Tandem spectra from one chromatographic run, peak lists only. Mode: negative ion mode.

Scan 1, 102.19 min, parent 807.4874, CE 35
strong (>30%): 746.9563 761.3281 788.6942 789.7415
medium (5-30%): 277.3177 525.4549 591.5244 631.5977 713.4784 740.9455 744.5918 745.4839 747.8505 748.6841 749.5129 762.7906 763.6895 786.8633

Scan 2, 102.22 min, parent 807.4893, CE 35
strong (>30%): 747.5504 761.4413 788.5674 789.6654
medium (5-30%): 549.5558 594.7914 619.0983 633.4385 701.6242 704.7914 744.8141 745.9972 748.5247 760.7233 762.3806 771.6302 773.6975 787.1132

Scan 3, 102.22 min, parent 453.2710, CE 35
strong (>30%): 407.3062 435.5113
medium (5-30%): 391.4526 393.3789 395.3456
weak (<5%): 417.3459 434.4754

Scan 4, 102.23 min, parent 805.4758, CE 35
strong (>30%): 759.3420 787.8321
medium (5-30%): 475.5106 675.6182 712.9799 723.2676 742.8838 743.7204 745.5557 747.8002 760.9957 761.8398 769.4752 777.3828 786.7308
weak (<5%): 549.5788 689.5715 758.2742

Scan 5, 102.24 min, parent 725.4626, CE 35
strong (>30%): 579.3831 580.4722 707.5952
medium (5-30%): 285.2090 413.4323 431.3620 567.4145 593.9127 605.5756 637.2825 639.4059 642.2342 663.5039 665.6988 667.7622 681.2923 708.7607 711.6852

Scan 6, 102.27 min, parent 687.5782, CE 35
strong (>30%): 641.6331
weak (<5%): 280.2467 643.3162 671.3391

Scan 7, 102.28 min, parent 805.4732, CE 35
strong (>30%): 759.4239 787.7378
medium (5-30%): 466.3944 487.4606 641.7831 711.6431 713.4427 715.6324 743.0807 743.8104 744.7474 745.5964 747.7065 758.7008 760.7266 761.6722 777.1799 786.6274

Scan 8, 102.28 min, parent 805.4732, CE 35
strong (>30%): 747.8403 761.3788 788.6176 789.6295
medium (5-30%): 549.5979 605.6649 633.8181 691.6384 705.5095 719.6606 731.1445 745.9745 749.8056 762.8466 763.6125 771.5197 773.6027 779.7715

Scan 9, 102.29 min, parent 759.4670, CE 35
strong (>30%): 291.2481
medium (5-30%): 249.2165 509.3159 527.1147 712.5536 713.5833
weak (<5%): 413.2692 427.4630 523.5571 655.1162 702.4562 714.7697 715.5798 740.7285 741.7344

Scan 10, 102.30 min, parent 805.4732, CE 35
strong (>30%): 760.5432 787.6199 788.6609
medium (5-30%): 594.7892 631.7037 660.4827 715.7957 743.6935 744.6105 745.6053 746.6998 747.7530 748.7089 759.7956 761.5325 762.5999 775.6797 778.0023

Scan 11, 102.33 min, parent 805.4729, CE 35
strong (>30%): 759.4519 787.7485
medium (5-30%): 729.6989 744.8550 747.8073 761.0419 761.7527 777.1078 786.7155
weak (<5%): 435.4307 675.6743 689.8792 725.9760 733.0187 743.8365 745.7662 746.7273 769.4617

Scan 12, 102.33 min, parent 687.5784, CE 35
strong (>30%): 641.5872
medium (5-30%): 280.3115 643.1164
weak (<5%): 256.2243 279.3442 669.2112 669.8463 671.6392

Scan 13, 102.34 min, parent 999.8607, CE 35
strong (>30%): 981.5515 982.5381
medium (5-30%): 937.8486 955.9260
weak (<5%): 482.8227 571.4744 747.1781 847.6417 883.2809 883.9711 886.3383 978.8087

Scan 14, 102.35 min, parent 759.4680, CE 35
strong (>30%): 291.2293
medium (5-30%): 249.1507 413.2394 509.3118 527.1669 712.4568 713.5765
weak (<5%): 273.2549 427.3105 523.4705 697.6006 714.6058 715.7111 741.5801

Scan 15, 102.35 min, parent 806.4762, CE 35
strong (>30%): 760.5416 787.6907 788.6945
medium (5-30%): 521.4048 689.5239 694.2947 731.3041 743.7260 744.6487 745.7897 746.8099 747.8060 748.7332 759.7809 761.6540 762.3958 770.6522 778.0156

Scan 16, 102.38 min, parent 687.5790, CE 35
strong (>30%): 641.6473
medium (5-30%): 279.3340
weak (<5%): 280.2962 627.2422 642.8151 643.5331 669.5436

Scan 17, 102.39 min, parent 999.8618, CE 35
strong (>30%): 981.4324 982.5486
medium (5-30%): 840.3197 867.7375 886.2709 921.9205 956.1487 971.5116 983.1617 983.7825 997.9347
weak (<5%): 708.0583 828.0292 898.4238 949.6558

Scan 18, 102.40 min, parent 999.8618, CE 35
strong (>30%): 982.4629 983.5386
medium (5-30%): 464.2328 609.3629 715.2269 740.2548 765.6462 797.9514 800.9094 854.0968 911.5018 942.9061 957.1534

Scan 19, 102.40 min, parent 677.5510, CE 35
strong (>30%): 615.8670 633.6646 659.1798 659.7942
medium (5-30%): 563.5960 579.5720 589.6726 593.2770 601.5224 613.1156 615.2214 617.5440 619.5351 631.5263 632.6673 641.3724
weak (<5%): 521.7112 591.5016

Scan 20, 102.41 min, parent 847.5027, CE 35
strong (>30%): 701.4940
medium (5-30%): 683.5153 829.6287

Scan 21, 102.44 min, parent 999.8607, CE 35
strong (>30%): 981.6400 982.5647
medium (5-30%): 669.9583 743.2817 772.7471 925.1248 945.6356 953.6573 962.6855
weak (<5%): 606.8221 659.2341 901.8540 941.8560 997.4580

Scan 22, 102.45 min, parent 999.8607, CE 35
strong (>30%): 982.2231
medium (5-30%): 381.3573 490.3686 670.0763 734.0673 774.1973 787.4346 861.0730 898.4707 906.2966 911.9180 957.0603 982.8822
weak (<5%): 612.4446 747.0684 855.5243

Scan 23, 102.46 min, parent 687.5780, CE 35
strong (>30%): 642.6696
medium (5-30%): 641.5621 644.8405 670.6439
weak (<5%): 281.2568 627.6346

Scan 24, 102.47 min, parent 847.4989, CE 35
strong (>30%): 701.4509
medium (5-30%): 683.4697 829.4002

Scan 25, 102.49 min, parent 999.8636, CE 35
strong (>30%): 982.5352
medium (5-30%): 612.1396 620.6532 749.5930 788.8732 854.6428 871.7252 910.3894 983.4285 984.9022
weak (<5%): 556.2191 610.2354 746.6652 752.2985 770.0322 860.7599

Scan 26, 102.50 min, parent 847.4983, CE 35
strong (>30%): 701.4671
medium (5-30%): 683.5438

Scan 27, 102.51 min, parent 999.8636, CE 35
strong (>30%): 486.2890 798.4564 983.6523 984.4072
medium (5-30%): 521.6010 522.2026 636.0399 701.6913 727.7520 747.3494 829.8722 833.9226 853.9200 910.2537 912.8455 957.8665 964.1327 986.7834

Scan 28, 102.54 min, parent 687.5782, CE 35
strong (>30%): 642.6631
medium (5-30%): 641.6379 644.3959 671.4757
weak (<5%): 625.1026 627.4554 643.5695 672.7236

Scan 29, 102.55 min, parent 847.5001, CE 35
strong (>30%): 701.5126 702.5212
medium (5-30%): 684.5244
weak (<5%): 683.4322 829.6906 830.5826

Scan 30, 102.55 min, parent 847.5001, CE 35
strong (>30%): 702.4962 703.4960
medium (5-30%): 684.4943 701.4786 803.1866 830.7213 831.7531 833.4389
weak (<5%): 277.2463 524.9489 685.5119 785.2574 787.7239 789.5071 804.2462 805.8468 813.7681

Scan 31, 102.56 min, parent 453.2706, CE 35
strong (>30%): 407.2996
medium (5-30%): 395.3417 409.4673 434.7202 435.3830
weak (<5%): 389.4587 408.4626 417.3190

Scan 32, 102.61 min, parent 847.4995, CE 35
strong (>30%): 702.4600 703.5867
medium (5-30%): 289.2415 701.4870 803.4863 830.5910 831.6530
weak (<5%): 277.2576 307.2725 525.2657 684.6966 685.6730 785.0562 788.8608 789.6890 802.8742 804.6402 813.1849

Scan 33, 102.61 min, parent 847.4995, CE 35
strong (>30%): 701.4977 702.4731
medium (5-30%): 684.5499
weak (<5%): 683.4272 829.7862

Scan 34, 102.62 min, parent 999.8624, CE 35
strong (>30%): 613.5809 747.9623 855.7731 867.5586 899.6152 955.8542 956.8088 957.8108 983.3641 984.5699 997.8601
medium (5-30%): 369.1395 394.2758 573.4308 617.5186 913.7551 927.7781 971.6022

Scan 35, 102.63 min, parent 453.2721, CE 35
strong (>30%): 407.3099 435.3342
medium (5-30%): 391.3740 395.4676 409.4963
weak (<5%): 393.3687 408.2922 417.4749

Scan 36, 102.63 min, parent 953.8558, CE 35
strong (>30%): 699.7038 937.8459

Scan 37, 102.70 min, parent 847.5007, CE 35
strong (>30%): 702.5170 703.5772
medium (5-30%): 277.2157 289.3363 685.5997 701.6722 789.6640 803.1035 830.8640 831.6597 833.5370
weak (<5%): 525.1777 684.8846 761.7836 785.2906 786.6548 787.6714 805.8223

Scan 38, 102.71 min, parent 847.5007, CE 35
strong (>30%): 701.4192 702.4432
medium (5-30%): 684.5385
weak (<5%): 683.5093 829.7383 830.6131

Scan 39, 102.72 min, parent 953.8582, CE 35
strong (>30%): 699.6544 937.9558
medium (5-30%): 937.3196

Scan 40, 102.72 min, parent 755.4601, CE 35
strong (>30%): 701.5331 709.0995
medium (5-30%): 499.1118 555.3187 655.7136 681.3745 690.9640 694.3815 699.8112 709.7119 711.0226 711.6791 716.4721 719.2579 719.9074 736.5573 737.5421 739.5344

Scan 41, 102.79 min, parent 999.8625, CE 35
strong (>30%): 533.0502 771.3881 913.6934 923.6788 939.7035 942.1787 956.1249 957.7920 981.6770 982.6589 984.2568
medium (5-30%): 479.5793 555.0847 748.3612 777.1447 809.4775 927.6808 967.3873

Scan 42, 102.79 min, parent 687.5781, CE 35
strong (>30%): 641.6354
medium (5-30%): 280.2856
weak (<5%): 279.3463 669.0164

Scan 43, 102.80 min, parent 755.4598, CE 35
strong (>30%): 701.6702 709.2849
medium (5-30%): 279.3254 599.5811 650.9003 700.8840 708.4222 710.8678 719.3207 736.3559 737.7386
weak (<5%): 429.3265 447.1558 503.5741 523.2441 681.8932 718.2596 740.7258

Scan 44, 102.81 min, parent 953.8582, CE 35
strong (>30%): 699.6122 937.8476

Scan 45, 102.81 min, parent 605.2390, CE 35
strong (>30%): 529.2986
medium (5-30%): 269.1519 473.2269 545.2963 561.3598 563.2298 573.0194 587.5881

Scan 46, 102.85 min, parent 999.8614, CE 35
strong (>30%): 981.9839 999.8735
medium (5-30%): 620.4121 739.9166 744.7149 747.5725 910.6178 927.7760 964.7213 966.5085 982.6646
weak (<5%): 498.9704 955.5790

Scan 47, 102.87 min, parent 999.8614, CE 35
strong (>30%): 753.1228 982.4290 983.5201
medium (5-30%): 535.8355 669.1688 699.3900 716.7776 777.2506 886.7404 902.7733 916.8586

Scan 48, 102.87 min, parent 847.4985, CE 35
strong (>30%): 701.4873
medium (5-30%): 683.5931
weak (<5%): 829.6731

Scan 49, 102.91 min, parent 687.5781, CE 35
strong (>30%): 641.6287
medium (5-30%): 280.2577
weak (<5%): 279.2493 643.5179 669.5799

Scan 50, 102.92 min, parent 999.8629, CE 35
strong (>30%): 687.8322 981.7108 982.5747
medium (5-30%): 416.9254 421.2352 469.4760 921.4274 956.2003 963.8601

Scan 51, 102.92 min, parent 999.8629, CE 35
strong (>30%): 982.6573
medium (5-30%): 758.7704 817.0428 844.8074 911.9117 932.3025 956.9481 970.6415 980.9639 983.2593
weak (<5%): 941.2625

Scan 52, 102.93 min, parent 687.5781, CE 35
strong (>30%): 642.6465
medium (5-30%): 641.8453 670.4741 671.6605
weak (<5%): 626.6494 627.4706 628.7072 643.7206 644.3484 652.3699 669.1949

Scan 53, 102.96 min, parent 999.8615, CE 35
strong (>30%): 982.5857
medium (5-30%): 430.1595 519.2753 609.4006 658.7326 738.6168 782.7424 798.3512 902.7365 913.0199 920.9460 922.4221 927.0135 940.4816 943.8740 964.5682 981.1146 983.2637

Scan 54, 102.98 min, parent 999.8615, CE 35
strong (>30%): 927.7411 957.6877 983.3151 984.1584
medium (5-30%): 423.6893 575.3126 615.9501 759.7076 777.8798 836.0077 886.0000 887.6254 903.3693 911.8285 913.6952 959.7067 967.2545 981.9517

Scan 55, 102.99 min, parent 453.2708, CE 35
strong (>30%): 407.2421
medium (5-30%): 409.4651 434.8536 435.5262
weak (<5%): 395.3886 408.4323

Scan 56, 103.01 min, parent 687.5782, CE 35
strong (>30%): 642.6539
medium (5-30%): 641.7940 644.8185 670.6782 671.6433
weak (<5%): 627.5844 628.2991 643.8023 652.4377 669.7811

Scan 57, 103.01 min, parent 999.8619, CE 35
strong (>30%): 367.2288 777.9286 837.4288 913.8214 956.6979 958.0402 967.2839 981.8118 983.9115
medium (5-30%): 685.6600 755.4578 825.6541 859.8756 862.2048 867.4663 869.8019 939.4772 945.4711

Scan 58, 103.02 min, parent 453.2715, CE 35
strong (>30%): 407.3673 435.4624
medium (5-30%): 395.3031 409.3834
weak (<5%): 393.4464 434.2504

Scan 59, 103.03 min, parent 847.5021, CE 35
strong (>30%): 701.4761
medium (5-30%): 683.5590 829.7324
weak (<5%): 787.2183 828.8377

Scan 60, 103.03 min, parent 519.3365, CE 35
strong (>30%): 475.3904 501.3642 502.3996 503.3889
medium (5-30%): 265.0491 476.3956 504.4487
weak (<5%): 266.1737 477.4638

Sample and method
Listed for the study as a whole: Petroselinum crispum, blank sample
Acquired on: LTQ-FT (Thermo Fisher Scientific)
Sample: treatment: greenhouse grown; tissue: shoot; organism: Petroselinum crispum; cultivar: Paramount
Study: LC-MS analysis of parsley
Accession: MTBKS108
